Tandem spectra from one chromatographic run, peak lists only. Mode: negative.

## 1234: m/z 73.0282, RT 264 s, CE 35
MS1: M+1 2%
73.028 [100.0%]

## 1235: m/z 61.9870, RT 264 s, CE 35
61.987 [100.0%]
61.995 [41.2%]
60.992 [0.7%]

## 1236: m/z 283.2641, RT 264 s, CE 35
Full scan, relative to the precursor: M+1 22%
283.264 [100.0%]

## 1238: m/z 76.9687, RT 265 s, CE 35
76.969 [100.0%]
59.966 [3.1%]
59.984 [2.9%]

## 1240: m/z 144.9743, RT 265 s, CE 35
118.040 [100.0%]
101.059 [67.3%]
87.044 [57.2%]
87.119 [40.4%]

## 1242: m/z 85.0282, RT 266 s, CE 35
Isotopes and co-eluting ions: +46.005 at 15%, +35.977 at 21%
85.028 [100.0%]
54.973 [4.2%]

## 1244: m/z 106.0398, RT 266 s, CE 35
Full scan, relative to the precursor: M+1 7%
106.040 [100.0%]
65.013 [12.1%]
64.018 [11.3%]
59.995 [1.2%]

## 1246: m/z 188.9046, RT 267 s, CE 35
56.995 [100.0%]
59.984 [16.1%]
147.067 [5.0%]
126.904 [4.6%]
103.058 [4.2%]
162.959 [3.8%]
155.045 [3.6%]
73.028 [3.1%]
75.900 [3.1%]
120.991 [3.1%]
182.859 [3.0%]
60.920 [2.8%]
86.078 [2.8%]
82.105 [2.8%]

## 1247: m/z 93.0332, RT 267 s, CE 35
93.033 [100.0%]
73.010 [3.3%]
65.013 [2.3%]
74.990 [1.5%]
65.039 [1.5%]
65.997 [1.4%]
90.898 [0.6%]

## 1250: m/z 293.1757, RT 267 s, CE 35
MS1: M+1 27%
221.154 [100.0%]
236.105 [75.6%]
220.147 [41.2%]
293.178 [24.4%]
218.773 [8.3%]
71.013 [7.4%]
192.115 [5.1%]
193.160 [4.3%]
79.956 [3.7%]
218.094 [2.3%]
96.959 [2.2%]

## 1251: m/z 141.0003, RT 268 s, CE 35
74.993 [100.0%]
141.000 [31.6%]
63.961 [29.7%]
93.033 [6.0%]
75.993 [5.0%]
86.990 [4.2%]

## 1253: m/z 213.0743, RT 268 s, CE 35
213.078 [100.0%]
64.969 [20.3%]
149.115 [10.8%]
63.961 [9.8%]
147.100 [7.2%]
142.004 [5.0%]
141.001 [3.9%]
93.053 [3.2%]
92.049 [3.1%]
136.043 [2.5%]
157.015 [1.9%]
137.046 [1.9%]
156.012 [1.6%]
148.112 [1.5%]
65.968 [1.2%]
146.097 [0.7%]
66.965 [0.6%]

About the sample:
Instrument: Q Exactive
Study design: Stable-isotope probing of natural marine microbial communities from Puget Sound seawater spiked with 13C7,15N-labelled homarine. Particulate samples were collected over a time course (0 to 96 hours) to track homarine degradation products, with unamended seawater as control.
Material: standard mix of compounds in water
Run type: standard
Method: HILIC negative mode DDA
This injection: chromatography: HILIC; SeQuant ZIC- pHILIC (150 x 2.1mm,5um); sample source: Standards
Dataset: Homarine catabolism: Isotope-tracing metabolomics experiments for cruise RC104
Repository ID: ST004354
